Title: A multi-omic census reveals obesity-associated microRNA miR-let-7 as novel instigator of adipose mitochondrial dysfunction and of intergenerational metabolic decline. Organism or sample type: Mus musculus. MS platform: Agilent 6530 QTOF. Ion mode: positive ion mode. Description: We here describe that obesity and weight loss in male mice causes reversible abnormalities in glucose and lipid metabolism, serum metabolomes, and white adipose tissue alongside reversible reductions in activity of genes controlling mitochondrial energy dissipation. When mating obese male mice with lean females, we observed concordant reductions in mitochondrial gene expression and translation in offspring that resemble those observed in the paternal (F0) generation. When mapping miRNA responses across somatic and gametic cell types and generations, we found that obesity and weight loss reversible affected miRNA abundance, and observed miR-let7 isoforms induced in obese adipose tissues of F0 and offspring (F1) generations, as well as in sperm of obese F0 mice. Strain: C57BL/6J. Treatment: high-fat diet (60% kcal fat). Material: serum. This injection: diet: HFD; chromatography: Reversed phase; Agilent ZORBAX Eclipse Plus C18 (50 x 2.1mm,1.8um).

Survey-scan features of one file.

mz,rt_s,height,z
270.934,74,1.3e3,-
245.076,74,1.1e3,-
310.948,74,8.3e2,-
216.017,74,7.0e2,-
289.137,75,2.6e3,-
289.039,75,1.1e3,-
248.951,75,1.0e3,-
288.117,75,8.7e2,-
206.969,75,7.7e2,-
203.138,75,4.0e3,-
121.140,75,2.7e3,-
214.024,75,1.6e3,-
441.112,75,1.4e3,-
171.016,75,1.2e3,-
107.090,75,1.0e3,-
378.921,75,7.1e2,-
79.990,75,7.1e2,-
90.055,75,2.6e3,-
172.038,75,2.6e3,-
234.981,75,1.1e3,-
402.948,75,1.1e3,-
221.052,75,8.4e2,-
88.075,75,7.4e2,-
177.025,76,3.1e3,-
324.101,76,2.1e3,1
224.128,76,1.1e3,-
265.021,76,9.9e2,-
318.097,76,8.3e2,-
269.077,76,7.8e2,-
126.047,76,6.9e2,-
196.098,76,2.3e3,-
266.057,76,9.9e2,-
271.042,76,8.9e2,-
477.168,76,8.4e2,-
345.176,76,2.4e3,-
341.158,76,2.0e3,-
367.159,76,9.5e2,-
313.188,76,7.9e2,-
378.929,76,7.5e2,-
251.078,76,7.1e2,-
86.096,77,2.9e3,-
341.154,77,2.0e3,-
320.967,77,1.1e3,-
344.981,77,7.9e2,-
333.175,77,9.7e2,-
176.111,77,7.3e2,-
167.013,77,7.1e2,-
216.923,77,7.0e2,-
314.124,77,3.5e3,-
169.065,77,2.9e3,-
189.087,77,2.3e3,-
158.961,77,1.5e3,-
102.014,77,1.1e3,-
151.053,77,9.9e2,-
170.089,78,1.4e3,-
318.972,78,1.2e3,-
110.010,78,7.7e2,-
194.117,78,7.1e2,-
106.046,78,6.9e2,-
100.076,78,2.8e3,-
125.986,78,1.5e3,-
148.090,78,1.2e3,-
163.113,78,1.1e3,-
261.013,78,1.0e3,-
265.024,78,9.9e2,-
180.894,78,8.7e2,-
178.991,78,7.0e2,-
130.525,78,6.9e2,-
140.032,78,3.7e3,-
158.003,78,2.0e3,-
174.957,78,8.5e2,-
105.043,79,1.8e3,-
158.963,79,1.8e3,-
89.507,79,1.6e3,-
121.974,79,9.5e2,-
344.986,79,8.6e2,-
130.007,79,8.5e2,-
165.014,79,2.6e3,-
275.159,79,1.8e3,-
182.985,79,1.6e3,-
270.959,80,2.9e3,-
316.000,80,2.7e3,-
294.016,80,2.4e3,-
113.034,80,2.1e3,-
500.977,80,1.7e3,-
272.956,80,1.0e3,-
343.161,80,8.7e2,-
310.972,80,3.3e3,-
144.100,80,2.8e3,-
259.005,80,2.4e3,-
250.976,80,2.0e3,-
139.049,80,1.9e3,-
418.985,80,1.8e3,-
593.017,80,1.4e3,-
268.959,80,1.3e3,-
299.961,80,1.1e3,-
141.040,80,1.1e3,-
228.977,80,8.7e2,-
565.023,80,8.6e2,-
220.117,80,7.5e2,-
571.038,80,4.0e3,-
549.055,80,3.6e3,-
390.984,80,2.5e3,-
337.064,80,2.2e3,-
282.124,80,1.6e3,-
543.040,80,1.4e3,-
447.688,80,1.3e3,-
379.030,80,9.3e2,-
198.037,81,2.9e3,-
397.033,81,2.1e3,-
443.058,81,1.7e3,-
375.014,81,1.5e3,-
352.000,81,1.5e3,-
267.025,81,1.4e3,-
347.020,81,1.4e3,-
633.073,81,1.2e3,-
158.007,81,1.1e3,-
269.015,81,8.9e2,-
214.007,81,8.1e2,-
178.993,81,1.6e3,-
190.119,81,1.3e3,-
500.984,81,1.2e3,-
232.066,81,1.0e3,-
263.076,81,7.3e2,-
286.929,81,7.1e2,-
578.119,82,2.0e3,-
185.039,82,1.5e3,-
325.016,82,1.5e3,-
128.067,82,7.6e2,-
126.024,82,1.7e3,-
150.975,82,1.3e3,-
192.962,82,8.4e2,-
558.138,82,7.5e2,-
105.053,82,2.6e3,-
61.010,82,2.5e3,-
164.922,82,1.5e3,-
198.090,82,1.4e3,-
158.118,82,1.1e3,-
130.522,82,7.4e2,-
172.040,83,4.2e3,-
106.049,83,2.8e3,-
233.985,83,2.4e3,-
251.984,83,1.5e3,-
306.034,83,1.1e3,-
253.978,83,7.4e2,-
133.926,83,7.3e2,-
136.052,83,7.1e2,-
140.068,83,2.6e3,-
98.985,83,2.0e3,-
63.045,83,1.8e3,-
247.021,83,1.6e3,-
248.033,83,1.4e3,-
181.008,83,1.2e3,-
232.060,83,1.1e3,-
246.058,83,1.1e3,-
202.029,83,8.2e2,-
276.110,83,8.1e2,-
181.072,83,7.2e2,-
186.073,83,1.2e3,-
113.962,83,8.8e2,-
171.032,83,8.1e2,-
258.983,84,1.7e3,-
74.061,84,1.4e3,-
397.053,84,1.1e3,-
45.034,84,7.0e2,-
405.027,84,1.9e3,-
135.076,84,1.8e3,-
472.987,84,1.4e3,-
163.076,84,1.2e3,-
398.068,84,1.1e3,-
356.948,84,1.1e3,-
784.968,84,1.0e3,-
206.030,84,1.0e3,-
686.994,84,8.2e2,-
337.029,84,7.5e2,-
252.973,84,3.6e3,-
408.034,84,1.6e3,-
176.102,84,1.5e3,-
243.084,84,1.2e3,-
658.997,84,1.2e3,-
131.036,84,1.2e3,-
376.085,84,1.1e3,-
680.987,84,9.1e2,-
910.958,84,7.8e2,-
437.974,85,3.8e3,-
665.015,85,3.5e3,1
157.014,85,3.1e3,-
111.007,85,2.7e3,-
460.964,85,2.7e3,-
423.008,85,2.6e3,-
431.008,85,2.4e3,-
444.995,85,1.9e3,-
879.024,85,1.7e3,-
548.973,85,1.6e3,-
232.988,85,1.4e3,-
235.000,85,1.3e3,-
176.034,85,1.3e3,-
43.020,85,1.1e3,-
901.005,85,1.0e3,-
888.976,85,9.4e2,-
